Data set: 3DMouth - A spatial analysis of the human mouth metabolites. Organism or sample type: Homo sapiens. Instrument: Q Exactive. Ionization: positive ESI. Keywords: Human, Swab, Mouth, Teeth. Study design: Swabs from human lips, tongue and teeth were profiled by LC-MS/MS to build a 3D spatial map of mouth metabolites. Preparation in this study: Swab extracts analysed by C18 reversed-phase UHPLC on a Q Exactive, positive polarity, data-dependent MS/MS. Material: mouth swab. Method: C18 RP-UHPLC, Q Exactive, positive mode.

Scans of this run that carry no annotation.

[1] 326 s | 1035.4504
{"ions": {"89.036": 1,"89.061": 1,"111.046": 3,"129.055": 1,"149.073": 2,"154.135": 1,"155.072": 21,"156.075": 1,"167.083": 1,"173.081": 6,"182.882": 1,"217.107": 6,"219.077": 8,"220.083": 1,"225.824": 1,"241.100": 1,"261.137": 3,"275.737": 1,"325.141": 1,"388.158": 1,"433.214": 2,"435.178": 1,"550.609": 1,"718.024": 1,"776.111": 1,"1035.451": 100}}

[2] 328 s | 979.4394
{"ions": {"83.050": 7,"97.077": 3,"99.045": 3,"101.060": 6,"111.044": 35,"114.103": 16,"115.087": 10,"115.125": 7,"127.077": 3,"129.055": 15,"147.067": 3,"155.070": 100,"156.074": 9,"173.081": 54,"174.087": 3,"185.083": 8,"199.097": 4,"217.107": 36,"218.111": 4,"229.107": 8,"261.137": 2,"291.148": 2,"345.160": 3,"389.180": 8,"390.191": 3,"401.181": 32,"402.183": 7,"433.207": 12,"434.218": 2,"573.253": 6,"617.281": 10,"618.293": 3,"745.349": 3,"789.367": 3,"833.394": 2,"865.402": 5}}

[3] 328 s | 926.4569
{"ions": {"83.050": 5,"111.044": 12,"127.076": 3,"129.055": 4,"155.070": 100,"156.074": 9,"173.081": 24,"174.084": 2,"199.096": 3,"217.107": 31,"218.110": 4,"261.133": 3,"345.154": 2,"389.180": 7,"433.207": 10,"434.210": 3,"821.380": 4,"822.380": 2,"865.405": 23,"866.409": 15,"867.412": 3,"909.433": 3}}

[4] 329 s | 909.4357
{"ions": {"83.050": 6,"101.060": 2,"111.044": 16,"127.075": 4,"129.055": 4,"155.070": 100,"156.074": 9,"173.081": 24,"174.084": 2,"199.096": 3,"217.107": 24,"218.110": 3,"261.133": 6,"389.180": 6,"433.207": 7,"865.405": 7,"866.409": 4,"909.433": 4}}

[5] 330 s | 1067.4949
{"ions": {"83.050": 10,"101.060": 5,"111.044": 35,"113.060": 2,"123.081": 2,"127.077": 4,"129.055": 15,"147.067": 3,"155.070": 100,"156.073": 9,"173.081": 43,"174.084": 3,"185.081": 10,"199.096": 4,"217.107": 35,"218.110": 4,"229.107": 9,"261.133": 6,"291.149": 3,"345.154": 3,"357.161": 2,"389.180": 8,"401.180": 27,"402.185": 5,"433.207": 16,"434.211": 3,"573.255": 4,"605.294": 2,"617.280": 6,"649.307": 6,"650.321": 2}}

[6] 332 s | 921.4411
{"ions": {"83.050": 6,"84.045": 3,"101.061": 2,"103.077": 3,"111.044": 15,"127.076": 4,"129.055": 5,"155.070": 100,"156.074": 9,"173.081": 25,"174.087": 2,"199.099": 2,"217.107": 27,"218.111": 3,"261.133": 3,"345.160": 2,"389.180": 7,"433.207": 11,"434.217": 2,"821.376": 6,"822.383": 3,"865.405": 22,"866.409": 13}}

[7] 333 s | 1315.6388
{"ions": {"83.050": 6,"101.060": 2,"111.044": 14,"127.076": 4,"129.055": 5,"155.070": 100,"156.073": 7,"173.081": 28,"174.084": 2,"199.096": 3,"217.107": 26,"218.110": 3,"251.080": 3,"261.133": 5,"273.064": 3,"389.180": 8,"430.167": 4,"433.207": 12,"434.210": 3,"452.180": 42,"452.681": 14,"477.232": 2,"605.279": 3,"649.306": 7,"650.312": 3,"865.408": 3}}

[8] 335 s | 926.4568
{"ions": {"83.050": 6,"83.086": 3,"111.044": 16,"127.075": 5,"129.055": 5,"155.070": 100,"156.074": 7,"173.081": 30,"174.084": 2,"199.096": 4,"217.107": 31,"218.114": 3,"261.133": 7,"389.180": 7,"401.181": 3,"433.207": 12,"477.231": 2,"617.282": 2,"649.307": 4,"821.375": 2,"865.406": 9,"866.407": 4,"909.432": 8,"910.434": 4}}

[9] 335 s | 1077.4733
{"ions": {"83.050": 6,"107.071": 5,"111.044": 20,"129.055": 5,"149.071": 28,"155.070": 100,"156.073": 8,"173.081": 25,"175.050": 4,"175.087": 7,"193.097": 24,"199.096": 4,"213.102": 5,"215.118": 3,"217.107": 31,"219.076": 33,"220.080": 4,"231.112": 6,"241.097": 7,"255.133": 3,"259.107": 32,"260.111": 5,"261.133": 6,"281.113": 4,"303.133": 8,"321.144": 4,"323.113": 3,"347.159": 5,"365.170": 24,"366.174": 5,"389.181": 4,"433.206": 12,"435.175": 5,"581.270": 7,"649.304": 3,"1077.475": 5}}

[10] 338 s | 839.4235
{"ions": {"83.050": 6,"85.065": 3,"101.060": 2,"103.076": 2,"111.044": 16,"127.075": 4,"129.055": 5,"129.091": 40,"130.094": 3,"155.070": 100,"156.074": 9,"173.081": 29,"174.084": 2,"199.096": 3,"217.107": 37,"218.110": 4,"261.133": 7,"345.191": 7,"389.180": 8,"433.206": 20,"434.210": 5,"605.283": 2,"649.307": 6,"650.310": 3,"821.379": 2,"822.386": 2}}

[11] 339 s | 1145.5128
{"ions": {"83.050": 6,"101.060": 2,"107.071": 2,"111.044": 17,"127.075": 4,"129.055": 5,"155.070": 100,"156.074": 8,"173.081": 27,"174.084": 2,"175.050": 2,"199.096": 4,"217.107": 31,"218.110": 3,"219.076": 35,"220.080": 4,"261.133": 6,"263.102": 4,"281.113": 4,"325.139": 4,"389.180": 6,"433.207": 13,"434.210": 3,"435.175": 4,"649.307": 6,"650.309": 2,"651.275": 2,"865.405": 2}}

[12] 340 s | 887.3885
{"ions": {"155.070": 1,"887.388": 100}}
